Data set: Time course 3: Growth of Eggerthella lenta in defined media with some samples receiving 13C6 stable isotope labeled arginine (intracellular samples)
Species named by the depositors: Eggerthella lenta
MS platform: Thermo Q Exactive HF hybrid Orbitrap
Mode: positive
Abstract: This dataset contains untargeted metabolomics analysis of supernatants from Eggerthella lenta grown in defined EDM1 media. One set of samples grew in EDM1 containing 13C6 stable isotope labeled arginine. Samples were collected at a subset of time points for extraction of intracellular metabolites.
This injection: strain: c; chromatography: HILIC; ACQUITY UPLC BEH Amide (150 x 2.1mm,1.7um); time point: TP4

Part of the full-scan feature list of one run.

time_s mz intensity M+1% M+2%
115 197.1661 7.2e4 - -
115 313.1436 4.6e4 - -
115 176.1438 4.4e4 - -
116 296.1707 1.8e5 - -
116 154.1340 5.5e4 - -
117 214.0296 2.8e5 - -
117 214.1445 2.3e5 - -
117 144.9759 1.2e5 - -
117 213.2081 8.5e4 - -
117 232.2026 7.1e4 - -
117 137.1075 5.3e4 - -
117 260.1865 4.8e4 - -
117 536.7275 4.6e4 - -
117 232.1139 4.5e4 - -
117 127.1231 3.6e4 - -
117 187.1441 3.0e5 - -
117 141.9525 2.3e5 - -
117 99.0137 8.2e4 - -
117 208.1543 7.5e4 - -
117 167.0897 5.2e4 - -
117 228.1789 4.9e4 - -
117 153.1388 4.6e4 - -
117 208.1699 4.5e4 - -
117 164.1072 4.5e4 - -
117 199.0010 4.4e4 - -
117 223.0544 4.3e4 - -
117 540.7246 3.8e4 - -
118 196.1835 8.7e4 - -
118 214.2048 5.2e4 - -
118 153.1024 4.9e4 - -
118 183.9621 4.3e4 - -
118 198.1345 3.9e4 - -
118 438.3789 3.5e4 - -
118 137.9985 3.0e4 - -
119 126.1027 5.6e4 - -
119 472.2758 5.5e4 - -
119 115.0948 5.1e4 - -
119 114.9352 4.4e4 - -
119 371.3160 4.0e4 - -
119 127.9754 3.8e4 - -
119 476.3071 3.0e5 26 -
119 198.1769 2.5e5 - -
119 125.0598 1.4e5 - -
119 213.2132 1.4e5 - -
119 160.0970 1.4e5 - -
119 214.0602 8.1e4 - -
119 214.1225 7.4e4 - -
119 255.0428 5.8e4 - -
119 109.0225 4.2e4 - -
119 198.2363 3.8e4 - -
120 214.1122 1.9e5 - -
120 214.1272 7.2e4 - -
121 197.1678 8.5e4 - -
121 93.0739 6.9e4 - -
121 227.1755 3.1e5 - -
121 196.1804 2.3e5 - -
121 198.1960 8.8e4 - -
121 141.9899 8.3e4 - -
121 183.0312 7.8e4 - -
121 161.9734 3.9e4 - -
121 208.1810 2.6e5 - -
121 340.1968 1.9e5 - -
121 144.9769 1.2e5 - -
121 215.1049 1.1e5 - -
121 196.1557 9.7e4 - -
121 330.3006 9.6e4 - -
121 99.9692 7.9e4 - -
121 146.9875 7.6e4 - -
121 84.0445 5.7e4 - -
121 133.9270 5.5e4 - -
121 77.9988 4.6e4 - -
121 138.9923 4.3e4 - -
121 100.0774 4.0e4 - -
121 199.0009 3.4e4 - -
122 141.9536 3.1e5 - -
122 196.1615 2.5e5 - -
122 130.0501 5.0e4 - -
122 313.9056 3.1e4 - -
123 305.2883 3.2e5 - -
123 160.9495 6.7e4 - -
123 233.1219 6.1e4 - -
123 112.0758 5.5e4 - -
123 213.9752 4.8e4 - -
123 110.0602 3.3e4 - -
123 214.1477 2.7e5 - -
123 178.1077 8.9e4 - -
123 99.9691 7.4e4 - -
123 145.0144 4.7e4 - -
123 119.9753 4.3e4 - -
123 394.3528 4.1e4 - -
123 183.9622 3.8e4 - -
124 520.3333 1.2e5 - -
124 196.2212 6.7e4 - -
124 307.2229 4.6e4 - -
124 111.5215 3.4e4 - -
125 258.8860 1.7e5 - -
125 262.1649 1.3e5 - -
125 297.9174 1.2e5 - -
125 109.0225 6.4e4 - -
125 125.0904 5.4e4 - -
125 213.8672 4.1e4 - -
125 89.1074 3.9e4 - -
125 341.2439 3.7e4 - -
125 198.2368 3.6e4 - -
125 214.1089 3.9e5 - -
125 276.8970 1.8e5 - -
125 214.0534 7.4e4 - -
125 218.1392 5.0e4 - -
125 218.0912 3.3e4 - -
126 198.9787 9.5e4 - -
126 99.0138 7.9e4 - -
126 232.1136 6.0e4 - -
126 117.0740 4.8e4 - -
126 302.3054 4.4e4 - -
126 176.9596 2.5e5 - -
126 125.0711 2.2e5 - -
126 197.9800 2.0e5 - -
126 316.9029 2.0e5 - -
126 203.9709 1.4e5 - -
126 241.0024 1.4e5 - -
126 370.2956 1.3e5 - -
126 153.9826 9.3e4 - -
126 363.7899 8.9e4 - -
126 275.8765 8.4e4 - -
126 198.1950 8.1e4 - -
126 180.1499 6.9e4 - -
126 156.9536 6.2e4 - -
126 481.7255 5.8e4 - -
126 99.9691 5.7e4 - -
126 144.9921 4.3e4 - -
126 182.1537 3.1e4 - -
127 130.9666 3.2e5 - -
127 404.8165 1.5e5 - -
127 314.3056 7.8e4 - -
127 564.3591 5.7e4 - -
127 146.9875 5.4e4 - -
127 298.9163 3.9e4 - -
127 146.0965 3.2e4 - -
128 214.0317 2.7e5 - -
128 302.2692 2.6e5 18 -
128 214.1502 1.8e5 - -
128 148.0970 7.5e4 - -
128 165.1389 5.6e4 - -
128 196.1446 3.9e4 - -
129 130.1592 3.5e5 - -
129 145.1700 4.4e4 - -
129 428.2490 3.2e4 - -
129 106.0864 3.9e5 - -
129 85.0761 1.6e5 - -
129 234.0066 1.0e5 - -
129 197.1682 9.0e4 - -
129 88.9685 4.1e4 - -
129 509.7197 4.0e4 - -
129 200.0740 3.6e4 - -
129 182.0220 3.1e4 - -
130 145.0973 3.4e5 - -
130 237.2324 5.6e4 - -
130 141.9466 5.2e4 - -
130 167.0897 5.0e4 - -
130 209.1836 3.7e4 - -
130 371.3156 3.6e4 - -
131 234.1151 4.7e4 - -
131 274.2742 2.1e5 - -
131 136.0217 6.3e4 - -
131 228.0081 5.2e4 - -
131 198.1598 4.9e4 - -
131 355.8766 4.7e4 - -
131 225.2045 3.7e4 - -
132 214.0352 2.2e5 - -
132 214.1189 8.3e4 - -
132 214.2037 4.5e4 - -
132 184.1813 4.3e4 - -
132 110.5218 5.4e4 - -
132 608.3855 3.8e4 - -
133 141.9274 7.9e4 - -
133 228.2322 5.5e4 - -
133 71.9721 3.9e4 - -
133 355.9326 3.5e4 - -
133 100.0393 3.4e4 - -
133 308.9994 3.3e4 - -
134 215.1048 1.1e5 - -
134 90.5071 5.0e4 - -
134 104.9590 4.7e4 - -
134 336.3114 4.6e4 - -
134 110.0602 4.5e4 - -
134 176.1438 3.6e4 - -
134 141.9536 2.8e5 - -
134 182.9768 2.0e5 - -
134 124.0759 4.0e4 - -
134 277.8603 3.7e4 - -
134 356.2796 3.6e4 - -
135 214.1476 3.1e5 11 -
135 198.1769 2.8e5 - -
135 183.1497 1.5e5 - -
135 173.1284 1.3e5 - -
135 74.1081 8.0e4 - -
135 141.9896 7.9e4 - -
135 196.2193 6.9e4 - -
135 438.3792 5.6e4 - -
135 133.9270 5.3e4 - -
135 165.1389 4.8e4 - -
135 314.0145 4.6e4 - -
135 145.1054 4.5e4 - -
135 141.9523 2.3e5 - -
135 214.1121 2.2e5 - -
135 182.9756 2.1e5 - -
135 318.7925 1.2e5 - -
135 196.1555 9.9e4 - -
135 99.9691 6.7e4 - -
135 217.0980 6.6e4 - -
135 313.1436 5.4e4 - -
135 464.7231 5.3e4 - -
135 241.2281 4.7e4 - -
135 168.9197 3.7e4 - -
136 214.0295 2.3e5 - -
136 407.8235 6.0e4 - -
136 179.0642 4.5e4 - -
136 80.0496 4.3e4 - -
136 119.0714 3.9e4 - -
136 109.0762 3.8e4 - -
136 161.9734 3.7e4 - -
137 432.8227 5.3e4 - -
137 184.0968 5.0e4 - -
137 84.9458 4.5e4 - -
137 210.1852 4.2e4 - -
137 218.0912 3.7e4 - -
137 154.1228 3.6e4 - -
137 202.1076 6.0e4 - -
137 105.0699 5.1e4 - -
137 177.9800 4.9e4 - -
137 159.0267 4.6e4 - -
137 181.1336 4.2e4 - -
137 290.2961 3.3e4 - -
138 197.1682 8.3e4 - -
138 343.2119 4.2e4 - -
138 302.9163 4.1e4 - -
138 203.1254 3.1e4 - -
139 141.9696 6.6e4 - -
139 183.0012 5.7e4 - -
139 99.0135 5.5e4 - -
139 394.3523 3.8e4 - -
140 100.9321 2.8e5 - -
140 198.1958 8.9e4 - -
140 182.9979 8.0e4 - -
140 141.9908 7.7e4 - -
140 196.2216 7.6e4 - -
140 183.0324 6.6e4 - -
140 209.9459 6.4e4 - -
140 187.9812 3.7e4 - -
140 371.3159 3.6e4 - -
140 61.0399 3.5e5 - -
140 231.1700 1.0e5 - -
140 144.9758 9.8e4 - -
140 146.0813 9.7e4 - -
140 430.3890 9.3e4 - -
140 110.5219 6.3e4 - -
140 248.1496 6.2e4 - -
140 246.2427 5.2e4 - -
140 194.1180 4.3e4 - -
140 132.0991 4.0e4 - -
140 90.5070 3.8e4 - -
140 144.9926 3.6e4 - -
140 156.1497 3.6e4 - -
140 178.0355 3.5e4 - -
141 141.9458 4.1e4 - -
141 214.2047 3.8e4 - -
141 214.1271 5.6e4 - -
141 170.1289 5.3e4 - -
141 337.1214 4.9e4 - -
141 227.2196 4.5e4 - -
142 214.9772 6.7e4 - -
142 138.9923 4.1e4 - -
142 114.9353 3.4e4 - -
142 176.1437 3.2e4 - -
143 135.1018 4.1e4 - -
143 148.0985 3.4e4 - -
144 155.1181 1.0e5 - -
144 214.1188 9.5e4 - -
144 148.1122 8.7e4 - -
144 214.0571 7.8e4 - -
144 141.9274 7.4e4 - -
144 196.1191 7.2e4 - -
144 141.1024 6.2e4 - -
144 212.1184 5.0e4 - -
144 146.0966 4.9e4 - -
144 184.1336 4.9e4 - -
144 277.8604 4.6e4 - -
144 109.0225 3.5e4 - -
144 196.1455 3.4e4 - -
144 297.9173 3.3e4 - -
144 178.9905 3.2e4 - -
144 536.7267 3.2e4 - -
144 198.1769 2.6e5 - -
144 196.1615 2.5e5 - -
144 182.9949 2.0e5 - -
144 182.1905 1.6e5 - -
144 117.0740 4.1e4 - -
144 424.3635 3.6e4 - -
144 161.9735 3.5e4 - -
144 99.0138 7.4e4 - -
144 119.0714 3.4e4 - -
144 90.0915 3.3e4 - -
145 402.3583 2.8e5 21 -
145 115.9642 1.0e5 - -
145 154.1341 5.5e4 - -
145 125.0904 5.2e4 - -
145 494.8122 4.6e4 - -
145 357.8237 3.9e4 - -
145 159.9732 3.9e4 - -
145 153.1388 3.7e4 - -
146 217.0979 6.0e4 - -
146 90.5071 5.5e4 - -
146 179.0642 4.5e4 - -
146 432.8229 4.5e4 - -
146 404.8166 4.5e4 - -
146 118.0694 4.3e4 - -
146 98.0137 4.2e4 - -
146 304.9023 4.1e4 - -
146 268.1394 3.6e4 - -
146 214.2120 3.4e4 - -
146 214.0533 6.2e4 - -
147 212.1649 4.6e4 - -
148 155.1544 8.3e4 - -
148 379.2490 6.0e4 - -
148 228.0081 5.7e4 - -
148 194.1181 4.9e4 - -
148 437.7962 4.4e4 - -
148 270.3159 7.1e4 - -
148 286.2740 4.9e4 - -
148 73.0842 4.9e4 - -
148 119.9753 3.8e4 - -
148 165.1138 3.5e4 - -
149 182.9699 5.5e4 - -
149 356.2798 4.2e5 18 -
149 214.0669 1.6e5 - -
149 214.9774 8.6e4 - -
149 196.1876 6.9e4 - -
150 100.9321 2.7e5 - -
150 285.2901 9.3e4 - -
150 141.9697 7.3e4 - -
150 223.0543 5.5e4 - -
150 234.1152 5.0e4 - -
150 438.3790 4.9e4 - -
150 215.0348 3.7e4 - -
150 183.9621 3.7e4 - -
150 320.8837 3.3e4 - -
150 316.3212 3.9e5 - -
150 277.8603 5.2e4 - -
150 434.8216 4.6e4 - -
150 213.9745 3.8e4 - -
150 109.0225 3.6e4 - -
150 304.9023 3.6e4 - -
152 213.2081 1.3e5 - -
152 215.1040 1.0e5 - -
152 99.9693 7.8e4 - -
152 317.3248 7.1e4 - -
152 153.1024 5.6e4 - -
152 181.1700 4.8e4 - -
153 316.2121 1.2e5 - -
153 271.2746 9.1e4 - -
153 144.9925 3.2e4 - -
153 197.1678 9.8e4 - -
153 214.0598 7.9e4 - -
153 196.1209 6.5e4 - -
153 99.0137 6.3e4 - -
153 140.9668 5.9e4 - -
153 314.0146 4.0e4 - -
153 89.1074 3.1e4 - -
154 538.7232 1.1e5 - -
154 115.0948 4.2e4 - -
154 100.0394 4.3e4 - -
154 114.9352 3.5e4 - -
155 394.3528 4.2e4 - -
155 246.2428 8.5e4 - -
155 141.9886 7.2e4 - -
155 99.0554 4.7e4 - -
155 84.0445 4.6e4 - -
156 214.1457 2.7e5 - -
156 99.0917 4.8e4 - -
156 161.9736 4.2e4 - -
157 182.9757 1.9e5 - -
157 385.3792 1.3e5 - -
157 144.9755 1.0e5 - -
157 196.1520 8.3e4 - -
157 182.9691 6.3e4 - -
157 273.2982 1.2e5 - -
157 228.2682 5.6e4 - -
158 142.0039 1.6e5 - -
158 214.0483 5.2e4 - -
158 221.9937 5.2e4 - -
158 146.0965 3.9e4 - -
158 198.1769 2.8e5 - -
158 141.9529 2.5e5 - -
158 214.1156 1.6e5 - -
158 126.1279 1.1e5 - -
158 141.9288 8.0e4 - -
158 212.1185 6.7e4 - -
158 140.9668 5.8e4 - -
158 272.9027 5.5e4 - -
158 214.1259 3.9e4 - -
